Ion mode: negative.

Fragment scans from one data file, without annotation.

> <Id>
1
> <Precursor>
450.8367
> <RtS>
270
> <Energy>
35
352.7953, 29
330.8082, 100
END

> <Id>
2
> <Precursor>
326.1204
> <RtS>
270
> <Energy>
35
308.1073, 4
176.0453, 4
175.0418, 51
150.0706, 8
114.0389, 6
113.0354, 100
95.0232, 9
END

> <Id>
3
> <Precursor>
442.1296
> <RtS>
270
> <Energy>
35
413.7826, 30
381.0528, 13
379.8093, 17
363.0129, 55
352.8594, 8
344.9561, 8
343.8447, 100
307.8910, 11
248.8721, 28
232.8984, 77
END

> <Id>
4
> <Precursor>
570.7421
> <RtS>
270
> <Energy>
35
472.7558, 100
END

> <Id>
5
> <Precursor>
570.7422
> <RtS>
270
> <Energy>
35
472.6812, 100
END

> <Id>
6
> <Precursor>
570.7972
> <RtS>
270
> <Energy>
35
472.7375, 100
END

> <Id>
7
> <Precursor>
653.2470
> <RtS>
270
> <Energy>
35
326.0695, 100
END

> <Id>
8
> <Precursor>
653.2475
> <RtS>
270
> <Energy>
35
326.0575, 100
END

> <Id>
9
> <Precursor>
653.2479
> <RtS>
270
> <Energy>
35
326.0140, 100
END

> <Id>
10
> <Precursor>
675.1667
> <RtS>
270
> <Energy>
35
348.0063, 100
326.0878, 22
END

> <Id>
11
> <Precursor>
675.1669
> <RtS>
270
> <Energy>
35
348.0140, 100
326.0709, 22
END

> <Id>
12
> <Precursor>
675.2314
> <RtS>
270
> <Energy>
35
349.0027, 12
348.0484, 100
326.0395, 20
END

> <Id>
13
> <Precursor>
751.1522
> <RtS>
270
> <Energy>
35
653.0373, 7
652.6573, 5
462.1017, 11
460.0850, 9
450.7896, 5
425.0579, 10
424.0547, 100
END

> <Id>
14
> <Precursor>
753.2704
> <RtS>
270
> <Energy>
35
709.1618, 8
463.0095, 10
462.0209, 100
END

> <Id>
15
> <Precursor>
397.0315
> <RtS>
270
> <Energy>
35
378.9899, 100
361.9633, 32
352.1144, 8
352.0028, 10
351.0563, 9
277.0496, 43
276.0177, 8
254.8559, 13
246.9540, 10
193.0352, 11
END

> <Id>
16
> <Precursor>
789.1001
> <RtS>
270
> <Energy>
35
461.9639, 100
310.9775, 11
END

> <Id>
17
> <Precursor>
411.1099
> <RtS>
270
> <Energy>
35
393.0172, 5
368.0784, 4
291.0592, 14
282.0662, 24
216.8964, 7
216.0266, 8
195.0516, 9
194.0454, 48
134.0468, 100
128.0349, 76
END

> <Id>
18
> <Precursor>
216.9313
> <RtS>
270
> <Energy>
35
96.9503, 100
END

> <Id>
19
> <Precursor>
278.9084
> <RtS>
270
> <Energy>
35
232.8603, 100
END

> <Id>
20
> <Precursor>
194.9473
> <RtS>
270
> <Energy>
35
96.9288, 100
END

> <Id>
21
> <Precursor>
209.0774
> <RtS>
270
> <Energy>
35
191.0642, 13
166.0860, 6
165.0824, 100
108.0555, 25
100.0133, 5
END

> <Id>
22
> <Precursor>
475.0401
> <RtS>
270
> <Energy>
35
376.8014, 34
374.8054, 13
356.0925, 11
355.0891, 100
299.0062, 5
254.8561, 5
179.0570, 10
END

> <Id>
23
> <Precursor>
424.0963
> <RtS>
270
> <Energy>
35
406.0466, 4
362.8041, 7
327.1225, 11
326.1192, 100
271.0836, 6
253.0709, 13
247.8627, 5
232.8973, 6
218.9066, 8
END

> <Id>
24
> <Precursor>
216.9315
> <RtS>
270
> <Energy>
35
96.9949, 100
END

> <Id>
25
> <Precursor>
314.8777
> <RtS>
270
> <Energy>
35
296.8531, 15
271.8362, 10
224.9019, 6
216.9104, 100
216.8977, 39
END

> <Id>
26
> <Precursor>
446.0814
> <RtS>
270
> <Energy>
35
327.1238, 12
326.1202, 100
295.0038, 6
270.0325, 5
175.0429, 4
END

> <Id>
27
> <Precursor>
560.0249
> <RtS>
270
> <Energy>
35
542.0108, 24
462.0471, 11
408.9464, 16
383.9755, 5
250.9107, 4
232.8983, 100
END

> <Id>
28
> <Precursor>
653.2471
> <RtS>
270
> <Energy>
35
327.1246, 13
326.1208, 100
END

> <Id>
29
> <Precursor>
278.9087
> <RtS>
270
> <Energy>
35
232.8448, 100
END

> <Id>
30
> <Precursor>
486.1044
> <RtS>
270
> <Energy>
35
468.0905, 19
442.1090, 11
424.0966, 15
407.0562, 8
388.1266, 51
370.1145, 9
334.9532, 17
327.1243, 12
326.1208, 100
316.9405, 19
END

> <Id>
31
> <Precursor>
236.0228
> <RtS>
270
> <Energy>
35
191.0387, 4
156.9107, 8
156.0572, 10
155.0448, 5
154.0414, 100
127.0279, 6
111.0315, 38
END

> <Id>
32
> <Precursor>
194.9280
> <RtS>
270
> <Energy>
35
97.0034, 100
END

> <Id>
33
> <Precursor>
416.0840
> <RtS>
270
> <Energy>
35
348.0696, 6
327.0911, 13
326.0876, 100
264.9200, 4
END

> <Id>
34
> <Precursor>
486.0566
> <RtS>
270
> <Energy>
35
468.0445, 18
442.0654, 10
424.0550, 13
388.7821, 7
388.0880, 49
370.0773, 10
334.9194, 12
327.0909, 11
326.0876, 100
316.9083, 13
END

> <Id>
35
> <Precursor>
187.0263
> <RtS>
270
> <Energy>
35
169.0676, 10
167.8989, 11
143.0857, 10
127.0275, 4
125.1099, 41
125.0732, 5
107.0612, 100
80.9737, 52
79.9658, 97
END

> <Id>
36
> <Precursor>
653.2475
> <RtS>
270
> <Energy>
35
326.0446, 100
END

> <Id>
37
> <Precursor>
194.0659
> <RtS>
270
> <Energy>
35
96.9177, 100
END

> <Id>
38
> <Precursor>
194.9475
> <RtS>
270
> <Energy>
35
97.0195, 100
END

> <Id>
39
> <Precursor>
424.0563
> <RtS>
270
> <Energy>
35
327.0911, 14
326.0876, 100
271.0567, 7
253.0461, 11
232.8737, 5
218.8848, 11
END

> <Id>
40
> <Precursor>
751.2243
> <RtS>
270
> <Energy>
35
425.1013, 12
424.7575, 5
424.0983, 100
END

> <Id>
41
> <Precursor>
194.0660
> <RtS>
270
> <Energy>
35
150.0712, 8
96.9701, 100
END

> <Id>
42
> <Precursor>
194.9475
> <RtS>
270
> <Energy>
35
96.8723, 100
END

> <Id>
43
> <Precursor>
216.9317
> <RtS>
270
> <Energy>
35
96.8572, 100
END

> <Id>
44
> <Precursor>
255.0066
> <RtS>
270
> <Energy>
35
176.0446, 7
175.0411, 100
174.8994, 6
173.0252, 9
99.0178, 11
96.9690, 6
END

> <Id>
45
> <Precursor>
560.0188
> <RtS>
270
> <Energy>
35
542.0048, 25
462.0408, 11
408.9403, 16
383.9693, 5
250.9045, 5
232.8921, 100
END

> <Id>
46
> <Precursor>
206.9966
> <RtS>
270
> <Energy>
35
178.9976, 100
151.0037, 4
145.9276, 9
127.0374, 18
126.0252, 7
123.0063, 7
99.0433, 13
87.0436, 10
79.9560, 10
END

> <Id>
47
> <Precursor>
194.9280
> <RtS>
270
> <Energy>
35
97.0493, 100
END

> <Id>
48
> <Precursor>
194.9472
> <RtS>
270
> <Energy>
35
96.8915, 100
END

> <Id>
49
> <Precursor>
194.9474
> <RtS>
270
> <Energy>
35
97.0011, 100
END

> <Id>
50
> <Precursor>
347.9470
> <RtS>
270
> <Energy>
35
250.8468, 8
229.0003, 7
227.9967, 100
END

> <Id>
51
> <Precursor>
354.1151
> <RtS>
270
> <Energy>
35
336.1014, 12
275.1383, 23
256.8743, 24
256.8607, 12
254.8781, 17
234.8892, 11
223.9145, 9
178.0650, 11
175.0386, 56
113.0323, 100
END

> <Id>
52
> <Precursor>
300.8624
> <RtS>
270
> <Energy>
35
283.0696, 18
254.8560, 100
198.9913, 23
175.0244, 7
138.9703, 5
113.0240, 22
96.9598, 7
END

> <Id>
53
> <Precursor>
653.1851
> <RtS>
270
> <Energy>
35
326.0322, 100
END

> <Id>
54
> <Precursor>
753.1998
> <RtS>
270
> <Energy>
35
709.2056, 6
463.1038, 9
462.1005, 100
END

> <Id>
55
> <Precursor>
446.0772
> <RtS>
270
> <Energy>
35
428.1674, 7
347.8313, 4
327.1188, 12
326.1153, 100
317.1253, 9
294.9998, 4
270.0275, 5
257.0987, 7
239.0866, 5
175.0379, 4
END

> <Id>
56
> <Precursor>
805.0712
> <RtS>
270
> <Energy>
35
478.9763, 10
477.9736, 100
476.9663, 11
END

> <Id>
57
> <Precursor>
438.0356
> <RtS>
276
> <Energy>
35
392.0292, 9
376.7632, 100
340.8949, 8
340.8309, 7
340.0671, 47
312.8301, 10
272.9918, 83
270.8279, 11
262.0017, 11
247.8380, 7
END

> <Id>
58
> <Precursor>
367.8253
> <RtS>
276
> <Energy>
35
287.8211, 87
270.7730, 100
END

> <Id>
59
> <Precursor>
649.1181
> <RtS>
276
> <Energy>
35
631.1922, 12
630.1891, 32
612.1791, 5
550.6738, 5
530.1703, 14
529.1670, 100
428.0264, 13
309.0805, 6
308.0772, 57
270.8285, 4
END

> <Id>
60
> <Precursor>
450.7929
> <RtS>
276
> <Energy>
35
352.8254, 24
330.7983, 100
END

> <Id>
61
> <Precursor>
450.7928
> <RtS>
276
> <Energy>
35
352.8080, 25
330.7679, 100
END

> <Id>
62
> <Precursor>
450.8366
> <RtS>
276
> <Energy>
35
352.7885, 27
330.8223, 100
END

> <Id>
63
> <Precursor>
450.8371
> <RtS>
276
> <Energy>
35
352.7736, 26
330.8546, 100
END

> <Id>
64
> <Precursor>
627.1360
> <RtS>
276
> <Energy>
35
584.0936, 8
582.0787, 5
529.1678, 27
528.6913, 8
507.8579, 8
507.1351, 9
477.0745, 10
476.0709, 100
453.0358, 5
396.7874, 7
END

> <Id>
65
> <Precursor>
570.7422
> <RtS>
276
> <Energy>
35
472.6914, 100
END

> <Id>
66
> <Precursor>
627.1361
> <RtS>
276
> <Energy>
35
529.1695, 12
528.6909, 16
507.8582, 35
477.0729, 7
476.7443, 14
476.0706, 100
433.0899, 16
411.1085, 11
396.7876, 20
374.8050, 10
END

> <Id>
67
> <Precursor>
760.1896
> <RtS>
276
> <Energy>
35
680.0459, 10
679.6110, 7
662.6022, 6
661.7472, 6
661.6075, 8
507.8587, 5
469.1684, 5
230.0125, 100
END

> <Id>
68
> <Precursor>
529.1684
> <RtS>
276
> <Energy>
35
309.0805, 10
308.0772, 100
END

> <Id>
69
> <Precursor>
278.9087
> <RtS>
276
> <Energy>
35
232.8363, 16
232.8300, 100
END

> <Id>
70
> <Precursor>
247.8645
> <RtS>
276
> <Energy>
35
168.8498, 100
END

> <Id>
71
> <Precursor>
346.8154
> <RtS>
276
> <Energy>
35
248.8319, 100
END

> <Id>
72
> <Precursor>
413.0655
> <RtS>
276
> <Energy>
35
370.0539, 5
369.0705, 100
315.0881, 41
270.8546, 27
END

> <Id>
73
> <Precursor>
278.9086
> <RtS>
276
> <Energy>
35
232.8686, 100
END

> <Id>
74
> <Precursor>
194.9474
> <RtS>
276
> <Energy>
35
96.8841, 100
END

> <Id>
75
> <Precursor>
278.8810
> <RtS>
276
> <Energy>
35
232.8205, 100
END

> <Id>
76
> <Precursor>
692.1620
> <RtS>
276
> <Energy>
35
530.1700, 15
529.1667, 100
308.0771, 6
END

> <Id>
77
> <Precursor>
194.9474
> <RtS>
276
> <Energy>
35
96.9906, 100
END

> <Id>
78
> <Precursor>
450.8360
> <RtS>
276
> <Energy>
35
352.7703, 26
330.8123, 100
END

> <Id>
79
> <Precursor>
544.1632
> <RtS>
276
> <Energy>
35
498.9967, 4
464.7512, 6
463.7452, 6
447.1885, 15
446.1850, 100
424.7572, 6
216.9196, 6
END

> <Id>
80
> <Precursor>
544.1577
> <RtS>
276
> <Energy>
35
447.1832, 15
446.1795, 100
END

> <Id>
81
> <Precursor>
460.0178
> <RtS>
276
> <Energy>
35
443.1776, 17
418.1101, 12
413.9125, 10
362.8129, 7
341.0697, 10
340.0669, 100
307.0667, 12
283.9842, 12
247.8385, 6
164.0349, 18
END

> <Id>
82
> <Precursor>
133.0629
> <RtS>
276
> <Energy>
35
115.0500, 35
89.0316, 11
87.0525, 100
85.0364, 6
75.0147, 10
71.0197, 39
59.0183, 9
57.0388, 7
END

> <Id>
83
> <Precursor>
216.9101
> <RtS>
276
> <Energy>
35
96.9862, 100
END

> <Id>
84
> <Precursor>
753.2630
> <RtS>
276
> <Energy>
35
709.2658, 6
463.1422, 11
462.1385, 100
END

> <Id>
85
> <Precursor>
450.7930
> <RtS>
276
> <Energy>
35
352.7706, 28
330.8158, 100
END

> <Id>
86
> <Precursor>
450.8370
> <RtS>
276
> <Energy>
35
352.7634, 25
330.8228, 100
END

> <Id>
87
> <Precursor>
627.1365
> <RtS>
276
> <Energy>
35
529.1712, 16
528.6922, 22
507.8569, 8
507.7234, 6
477.0737, 10
476.0712, 100
433.0905, 12
433.0631, 13
411.1088, 7
396.7875, 7
END

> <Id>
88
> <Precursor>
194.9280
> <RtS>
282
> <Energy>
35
150.0913, 6
96.9907, 100
END

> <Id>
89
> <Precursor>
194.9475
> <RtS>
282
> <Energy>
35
96.8553, 100
END

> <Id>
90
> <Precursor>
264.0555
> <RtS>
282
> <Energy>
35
247.8382, 9
245.9891, 5
145.0614, 6
135.0115, 100
128.0347, 43
END

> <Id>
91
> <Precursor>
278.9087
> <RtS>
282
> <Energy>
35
233.9817, 4
232.8818, 100
END

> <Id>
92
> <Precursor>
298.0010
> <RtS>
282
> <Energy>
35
281.1060, 12
253.9118, 19
252.0045, 56
251.9879, 100
230.0212, 41
230.0066, 79
205.8929, 20
167.0170, 29
165.0378, 46
96.9583, 14
END

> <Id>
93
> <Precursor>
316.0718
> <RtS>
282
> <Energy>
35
298.8456, 8
271.8364, 11
236.8512, 9
218.9060, 8
217.8973, 7
216.9104, 7
96.9596, 100
END

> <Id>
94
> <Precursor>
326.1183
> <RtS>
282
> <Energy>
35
280.1295, 9
253.1047, 9
246.8727, 4
235.8928, 6
175.0392, 63
148.0747, 11
113.0328, 100
96.9669, 9
95.0206, 10
85.0351, 5
END

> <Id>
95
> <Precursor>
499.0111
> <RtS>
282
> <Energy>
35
455.0137, 6
419.0218, 13
418.8632, 8
394.9930, 6
379.0843, 6
378.0804, 15
246.0076, 34
231.0156, 6
230.0125, 100
150.0559, 6
END

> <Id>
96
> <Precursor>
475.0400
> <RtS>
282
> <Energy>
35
430.8935, 8
412.8023, 8
396.1146, 7
376.8014, 78
374.8055, 27
355.0891, 44
354.7812, 7
299.0063, 100
294.9740, 30
230.0124, 11
END

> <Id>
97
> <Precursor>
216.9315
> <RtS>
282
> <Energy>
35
96.9386, 100
END

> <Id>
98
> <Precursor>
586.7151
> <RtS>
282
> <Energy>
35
489.7415, 5
488.7434, 100
487.7374, 5
END

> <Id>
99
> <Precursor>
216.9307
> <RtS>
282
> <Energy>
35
96.9690, 100
END

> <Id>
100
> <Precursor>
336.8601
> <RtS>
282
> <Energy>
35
216.8699, 100
END

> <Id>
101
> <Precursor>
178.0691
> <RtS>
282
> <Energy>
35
134.0196, 13
134.0147, 100
END

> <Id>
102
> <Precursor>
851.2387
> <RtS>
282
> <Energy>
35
754.2619, 20
753.2585, 100
560.1139, 15
463.1416, 9
462.1381, 67
END

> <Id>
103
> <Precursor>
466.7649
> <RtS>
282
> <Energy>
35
368.7495, 100
END

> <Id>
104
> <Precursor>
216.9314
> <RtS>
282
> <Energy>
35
96.9042, 100
END

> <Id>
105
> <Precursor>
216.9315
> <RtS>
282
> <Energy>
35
96.9206, 100
END

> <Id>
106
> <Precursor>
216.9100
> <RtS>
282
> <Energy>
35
96.9488, 100
END

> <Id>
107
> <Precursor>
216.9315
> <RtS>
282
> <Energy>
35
96.9772, 100
END

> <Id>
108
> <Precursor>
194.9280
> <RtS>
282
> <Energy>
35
96.9676, 100
END

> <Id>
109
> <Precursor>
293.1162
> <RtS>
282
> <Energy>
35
275.1027, 47
246.8741, 12
233.0882, 12
193.0529, 40
175.0407, 44
157.0284, 24
117.0660, 90
113.0343, 100
95.0221, 14
85.0368, 20
END

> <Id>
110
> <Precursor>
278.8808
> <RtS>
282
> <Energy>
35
232.8080, 16
232.8039, 100
END

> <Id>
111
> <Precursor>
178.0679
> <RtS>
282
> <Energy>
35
134.0729, 100
END

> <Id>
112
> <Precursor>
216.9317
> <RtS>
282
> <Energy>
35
97.0058, 25
97.0011, 100
END

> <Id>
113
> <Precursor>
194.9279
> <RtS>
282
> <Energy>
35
96.9508, 100
END

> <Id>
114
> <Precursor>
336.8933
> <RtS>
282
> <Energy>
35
216.8672, 100
END

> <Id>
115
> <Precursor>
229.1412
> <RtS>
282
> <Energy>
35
212.0755, 6
188.1291, 7
187.1254, 100
END

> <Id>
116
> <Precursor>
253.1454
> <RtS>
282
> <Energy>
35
224.1345, 4
223.1308, 37
172.9030, 45
170.9077, 5
128.0846, 10
125.0564, 6
124.0529, 100
94.0395, 18
END

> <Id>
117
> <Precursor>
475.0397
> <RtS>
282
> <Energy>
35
430.8926, 12
428.0504, 10
396.1139, 9
376.8014, 48
374.8055, 16
355.0889, 31
354.7812, 8
323.9076, 19
299.0062, 100
294.9736, 30
END

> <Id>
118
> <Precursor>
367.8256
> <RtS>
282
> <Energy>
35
287.8040, 100
270.8082, 66
END
